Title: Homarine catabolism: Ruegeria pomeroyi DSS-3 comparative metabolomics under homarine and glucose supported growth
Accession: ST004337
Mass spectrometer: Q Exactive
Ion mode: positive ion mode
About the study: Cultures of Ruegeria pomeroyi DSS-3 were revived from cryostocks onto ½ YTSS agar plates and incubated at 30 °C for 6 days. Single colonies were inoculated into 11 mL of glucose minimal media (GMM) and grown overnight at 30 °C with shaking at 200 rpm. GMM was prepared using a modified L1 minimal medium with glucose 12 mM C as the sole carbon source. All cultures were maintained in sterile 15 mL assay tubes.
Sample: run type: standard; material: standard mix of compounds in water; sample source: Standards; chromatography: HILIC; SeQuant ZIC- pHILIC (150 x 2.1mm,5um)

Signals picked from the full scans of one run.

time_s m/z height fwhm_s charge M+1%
116 213.076 1.8e5 9 - -
116 269.042 1.7e5 8 1 13
116 318.155 9.2e4 8 - -
116 289.139 6.8e4 8 - -
116 198.149 6.1e4 22 - -
116 376.160 4.9e4 8 - -
116 147.102 4.0e4 8 - -
116 273.097 3.3e4 10 - -
116 154.123 3.1e4 15 - -
116 283.175 1.9e4 7 - -
116 139.018 1.7e4 15 - -
117 311.053 5.3e4 8 - -
117 360.165 4.0e4 7 - -
117 95.050 3.8e4 35 - -
117 162.091 1.9e4 8 - -
117 150.027 1.9e4 24 - -
117 105.070 1.8e4 12 - -
118 208.097 7.3e4 9 - -
118 120.081 7.2e4 9 - -
118 166.086 4.7e4 10 - -
118 266.139 3.6e4 9 - -
118 74.024 3.0e4 9 - -
118 306.997 2.0e4 4 - -
118 275.175 1.8e4 10 - -
118 195.088 1.6e4 19 - -
119 292.153 6.2e4 8 - -
119 227.091 2.9e4 8 - -
119 233.073 2.8e4 15 - -
119 167.107 2.7e4 28 - -
119 308.134 2.4e4 11 - -
119 271.080 2.3e4 17 - -
119 143.107 2.0e4 13 - -
119 438.379 2.0e4 20 - -
119 313.089 1.8e4 9 - -
119 188.128 1.7e4 14 - -
119 227.201 1.7e4 20 - -
119 101.079 1.6e4 18 - -
120 296.170 3.8e4 9 - -
120 241.104 3.8e4 9 - -
120 306.181 2.9e4 23 - -
120 153.066 2.8e4 7 - -
120 189.139 2.0e4 20 - -
120 153.158 1.8e4 4 - -
121 239.149 9.1e4 8 - -
121 115.051 2.4e4 93 - -
121 261.133 2.2e4 9 - -
121 445.165 1.9e4 16 - -
122 88.076 2.1e5 39 - -
122 192.991 5.0e4 7 - -
122 256.175 4.4e4 9 - -
122 192.160 1.8e4 10 - -
123 100.076 2.3e5 46 - -
123 459.147 1.3e5 6 1 19
123 292.175 8.3e4 9 - -
123 162.113 4.7e4 6 - -
123 125.021 4.7e4 8 - -
123 258.134 3.3e4 21 - -
123 319.045 2.6e4 8 - -
123 452.156 2.0e4 5 - -
123 474.894 1.9e4 11 - -
123 239.120 1.8e4 9 - -
123 152.082 1.6e4 8 - -
124 277.140 2.4e5 8 1 10
124 280.139 1.1e5 8 1 14
124 250.129 1.1e5 8 - -
124 219.086 9.3e4 8 - -
124 139.037 9.1e4 8 - -
124 98.061 7.0e4 9 - -
124 180.063 4.5e4 8 - -
124 286.180 4.1e4 21 - -
124 193.134 3.4e4 46 - -
124 394.353 2.3e4 23 - -
124 126.055 2.2e4 8 - -
124 185.129 2.0e4 24 - -
124 193.002 2.0e4 22 - -
124 251.102 1.9e4 4 - -
125 74.061 1.8e5 12 - -
125 135.102 7.2e4 7 - -
125 429.137 6.7e4 6 - -
125 191.029 3.4e4 8 - -
125 151.131 3.3e4 135 - -
125 157.084 3.2e4 7 - -
125 139.123 2.3e4 30 - -
125 479.200 1.8e4 8 - -
125 193.095 1.6e4 6 - -
125 152.128 8.9e4 6 - -
125 680.480 2.7e4 27 - -
125 146.081 2.5e4 12 - -
125 149.082 2.4e4 13 - -
125 389.192 2.3e4 8 - -
125 197.129 1.9e4 24 - -
127 129.055 1.5e5 8 - -
127 101.024 8.0e4 8 - -
127 329.222 3.1e4 32 - -
127 112.112 2.1e4 15 - -
127 209.154 1.7e4 8 - -
127 102.092 2.5e5 10 - -
127 195.123 1.9e5 8 - -
127 147.065 6.0e4 8 - -
127 429.173 5.9e4 9 - -
127 212.149 4.3e4 7 - -
127 304.102 3.1e4 6 - -
127 141.066 1.9e4 10 - -
127 154.098 1.7e4 14 - -
128 135.067 1.5e5 8 - -
128 195.069 1.5e5 7 1 10
128 144.102 6.0e4 14 - -
128 284.080 4.6e4 7 - -
128 218.166 3.5e4 7 - -
128 65.027 1.9e4 11 - -
128 186.185 1.7e4 9 - -
129 261.121 1.4e5 29 - -
129 257.152 1.1e5 6 1 18
129 319.078 1.1e5 7 - -
129 156.102 1.1e5 7 - -
129 289.035 8.2e4 10 - -
129 171.154 4.4e4 7 - -
129 203.174 4.2e4 6 - -
129 229.030 3.4e4 5 - -
129 285.094 2.6e4 10 - -
129 113.108 2.3e4 28 - -
129 220.178 2.2e4 6 - -
129 237.123 2.0e4 10 - -
129 192.138 1.9e4 12 - -
129 191.128 1.7e4 7 - -
130 132.102 1.9e5 6 - -
130 175.179 1.5e5 6 1 12
130 174.113 1.4e5 7 - -
130 149.060 3.9e4 6 - -
130 342.258 3.1e4 5 - -
130 329.134 3.1e4 7 - -
130 216.153 2.7e4 7 - -
130 269.100 2.2e4 12 - -
130 229.107 2.1e4 22 - -
131 138.091 1.6e5 13 - -
131 215.139 6.3e4 6 - -
131 316.139 3.9e4 5 - -
131 374.144 3.0e4 6 - -
131 336.130 2.7e4 7 - -
131 129.102 2.4e4 9 - -
131 271.081 2.3e4 6 - -
132 334.096 2.5e5 4 - -
132 199.060 1.9e5 5 - -
132 181.026 1.7e5 6 - -
132 227.089 1.4e5 5 - -
132 138.066 1.4e5 7 - -
132 99.045 1.2e5 5 - -
132 293.063 1.1e5 6 - -
132 198.053 7.9e4 6 - -
132 255.027 5.9e4 4 - -
132 412.254 5.0e4 6 - -
132 252.084 4.7e4 4 - -
132 262.165 4.4e4 7 - -
132 133.076 3.7e4 11 - -
132 316.284 3.6e4 10 - -
132 151.087 2.7e4 9 - -
132 343.202 2.1e4 8 - -
133 217.071 2.4e5 5 - -
133 225.036 1.7e5 5 - -
133 248.113 1.6e5 5 - -
133 288.090 1.5e5 4 - -
133 73.011 1.5e5 8 - -
133 243.084 1.3e5 10 - -
133 241.011 1.3e5 4 - -
133 100.022 8.3e4 5 - -
133 247.129 7.5e4 4 - -
133 321.044 7.3e4 4 - -
133 230.102 6.9e4 7 - -
133 101.006 6.8e4 9 - -
133 167.037 6.7e4 5 - -
133 119.032 6.7e4 9 - -
133 124.076 5.9e4 5 - -
133 388.106 5.8e4 4 - -
133 144.066 5.4e4 3 - -
133 278.124 3.2e4 7 - -
133 91.037 3.2e4 7 - -
133 274.129 3.1e4 15 - -
133 226.107 2.7e4 19 - -
133 356.164 2.3e4 11 - -
133 392.288 2.3e4 29 - -
133 141.047 2.1e4 16 - -
134 262.129 2.0e5 7 1 14
134 340.071 2.0e5 4 - -
134 168.123 1.9e5 4 - -
134 281.099 1.9e5 4 - -
134 277.155 1.8e5 4 - -
134 410.202 1.7e5 4 - -
134 218.102 1.6e5 5 - -
134 170.118 1.6e5 5 - -
134 240.072 1.5e5 4 - -
134 208.118 1.3e5 4 - -
134 101.042 1.3e5 4 - -
134 326.109 1.3e5 4 - -
134 280.139 1.3e5 5 - -
134 268.103 1.2e5 4 - -
134 244.118 1.2e5 4 - -
134 175.060 1.2e5 4 - -
134 180.065 1.1e5 4 - -
134 294.118 1.1e5 4 - -
134 188.128 1.0e5 5 - -
134 179.036 1.0e5 4 - -
134 160.097 9.8e4 5 - -
134 415.158 9.7e4 4 - -
134 429.137 8.7e4 5 - -
134 152.071 8.1e4 6 - -
134 142.123 6.6e4 5 - -
134 239.195 5.7e4 3 - -
134 149.027 5.6e4 5 - -
134 315.301 5.3e4 56 - -
134 145.086 5.1e4 4 - -
134 202.180 5.0e4 7 - -
134 212.128 4.9e4 4 - -
134 443.152 4.8e4 8 - -
134 203.092 4.0e4 5 - -
134 189.123 3.4e4 7 - -
134 186.113 3.3e4 9 - -
134 295.140 3.2e4 5 - -
134 155.070 3.2e4 6 - -
134 146.081 3.2e4 6 - -
134 119.029 3.1e4 9 - -
134 176.139 3.1e4 9 - -
134 152.107 2.6e4 17 - -
134 197.128 2.0e4 7 - -
134 107.086 1.9e4 12 - -
134 123.909 1.9e4 20 - -
134 111.044 1.8e4 30 - -
135 321.154 2.3e5 4 - -
135 366.212 2.3e5 6 1 19
135 308.116 1.9e5 4 - -
135 452.159 1.6e5 5 1 23
135 373.089 1.6e5 5 - -
135 239.125 1.5e5 5 - -
135 373.147 1.5e5 4 - -
135 424.181 1.3e5 5 - -
135 229.047 1.1e5 4 - -
135 201.123 1.1e5 4 - -
135 291.051 1.1e5 4 - -
135 233.102 9.1e4 4 - -
135 332.182 7.5e4 5 - -
135 396.187 6.3e4 4 - -
135 368.192 6.0e4 4 - -
135 115.039 5.8e4 4 - -
135 198.113 5.8e4 9 - -
135 142.086 5.6e4 6 - -
135 173.081 5.3e4 5 - -
135 401.142 5.0e4 4 - -
135 236.149 4.6e4 4 - -
135 245.102 4.5e4 6 - -
135 165.022 4.2e4 9 - -
135 226.872 3.3e4 10 - -
135 276.108 3.1e4 9 - -
135 234.116 2.9e4 4 - -
135 102.128 2.8e4 55 - -
135 86.097 2.5e4 18 - -
135 258.279 2.4e4 24 - -
135 182.118 2.4e4 31 - -
135 197.042 2.1e4 11 - -
136 438.179 1.8e5 5 1 18
136 105.074 1.5e5 139 - -
136 194.079 1.2e5 5 - -
136 159.065 6.7e4 4 - -
136 141.055 5.4e4 5 - -
136 382.207 4.4e4 6 - -
136 204.123 3.6e4 6 - -
136 202.107 3.2e4 7 - -
136 82.066 2.9e4 12 - -
136 110.060 2.7e4 22 - -
136 153.091 2.1e4 23 - -
137 394.171 1.6e5 9 - -
137 194.118 1.5e5 117 - -
137 276.090 9.4e4 4 - -
137 222.097 7.2e4 5 - -
137 227.053 6.1e4 6 - -
137 121.040 4.5e4 7 - -
137 187.060 3.4e4 6 - -
137 158.081 2.8e4 6 - -
137 136.087 2.8e4 17 - -
137 96.056 1.9e4 13 - -
138 399.126 1.1e5 15 - -
138 139.018 3.2e4 31 - -
138 422.202 3.1e4 9 - -
138 455.366 1.9e4 6 - -
139 106.087 1.2e5 219 - -
139 233.040 8.3e4 16 - -
139 139.050 5.5e4 12 - -
139 275.112 5.3e4 8 - -
139 231.134 4.4e4 6 - -
139 175.108 3.8e4 6 - -
139 440.156 3.5e4 8 - -
139 330.264 3.0e4 13 - -
139 89.035 2.5e4 60 - -
140 225.207 1.1e5 109 - -
140 340.148 1.1e5 10 1 17
140 329.280 3.1e4 81 - -
140 249.014 2.6e4 8 - -
140 154.044 2.1e4 36 - -
140 445.165 1.9e4 30 - -
141 141.113 2.0e5 273 - -
141 509.185 4.1e4 18 - -
141 280.154 3.3e4 12 - -
141 181.108 3.2e4 20 - -
141 164.067 2.4e4 26 - -
141 113.108 2.0e4 60 - -
141 137.059 2.0e4 8 - -
141 331.114 1.8e4 6 - -
141 124.039 1.6e4 10 - -
142 359.131 3.8e4 11 - -
142 402.071 2.2e4 10 - -
142 422.145 1.6e4 13 - -
143 149.117 1.9e4 37 - -
143 293.150 1.7e4 12 - -
143 156.077 1.6e4 7 - -
144 127.073 6.7e4 80 - -
144 193.095 2.8e4 17 - -
144 145.986 2.7e4 36 - -
144 144.138 1.8e4 32 - -
144 245.042 2.7e4 17 - -
144 150.091 1.7e4 18 - -
145 229.030 2.3e4 19 - -
145 140.107 2.1e4 18 - -
145 511.179 1.8e4 32 - -
146 319.115 2.2e4 10 - -
147 143.082 2.5e4 20 - -
148 102.055 1.2e5 28 - -
148 123.117 1.7e4 44 - -
149 62.061 1.6e5 181 - -
149 100.113 1.5e5 197 - -
149 228.035 2.4e4 26 - -
149 76.076 2.4e4 63 - -
150 80.027 1.7e4 53 - -
150 396.916 1.6e4 18 - -
151 88.076 2.1e5 29 - -
151 154.098 9.1e4 25 - -
151 73.065 1.9e4 57 - -
151 200.128 1.8e4 22 - -
152 123.041 1.9e4 16 - -
153 234.097 9.4e4 29 - -
153 222.113 2.0e4 63 - -
153 128.954 2.0e4 30 - -
153 245.095 1.9e4 50 - -
154 288.105 2.6e4 21 - -
154 424.363 1.8e4 21 - -
154 191.164 1.7e4 10 - -
155 174.185 1.7e4 7 - -
157 79.022 3.0e4 17 - -
157 142.117 1.9e4 41 - -
158 150.027 2.3e4 56 - -
159 538.163 1.9e4 54 - -
159 383.218 1.8e4 10 - -
160 60.045 2.2e5 17 - -
160 476.167 1.3e5 36 - -
160 101.060 6.9e4 39 - -
160 105.045 5.6e4 64 - -
160 286.070 5.5e4 37 - -
160 339.264 4.5e4 63 - -
160 225.109 2.7e4 43 - -
160 266.083 2.7e4 35 - -
160 164.136 2.3e4 37 - -
160 117.103 2.2e4 28 - -
160 233.112 2.1e4 10 - -
160 159.076 2.0e4 34 - -
160 215.088 2.0e4 29 - -
160 366.373 2.0e4 9 - -
160 179.093 2.0e4 26 - -
160 155.107 1.9e4 10 - -
160 226.865 1.8e4 30 - -
160 170.027 1.6e4 18 - -
161 267.127 3.7e4 26 - -
161 307.139 1.8e4 39 - -
163 103.087 1.2e5 4 - -
164 287.061 4.0e4 38 - -
164 109.076 3.2e4 26 - -
164 288.067 1.8e4 34 - -
166 344.103 2.6e4 34 - -
166 140.011 2.1e4 51 - -
166 154.123 2.0e4 59 - -
167 392.287 2.2e4 57 - -
169 343.100 1.4e5 39 - -
169 235.081 4.2e4 62 - -
169 507.170 4.0e4 29 - -
170 366.176 5.4e4 38 - -
170 477.171 2.8e4 25 - -
170 205.071 1.9e4 26 - -
170 486.191 1.9e4 31 - -
170 323.038 1.7e4 37 - -
171 338.145 9.7e4 37 1 17
171 216.067 3.3e4 31 - -
172 265.080 2.2e5 36 - -
174 117.055 7.9e4 36 - -
174 485.188 7.9e4 28 - -
174 128.054 3.5e4 28 - -
174 124.103 1.7e4 15 - -
175 243.098 1.1e5 32 - -
175 203.091 3.5e4 29 - -
175 150.077 2.1e4 27 - -
176 321.118 3.0e4 27 - -
176 99.045 2.3e4 41 - -
177 318.155 6.6e4 35 - -
177 144.138 2.2e4 22 - -
178 81.034 2.0e4 28 - -
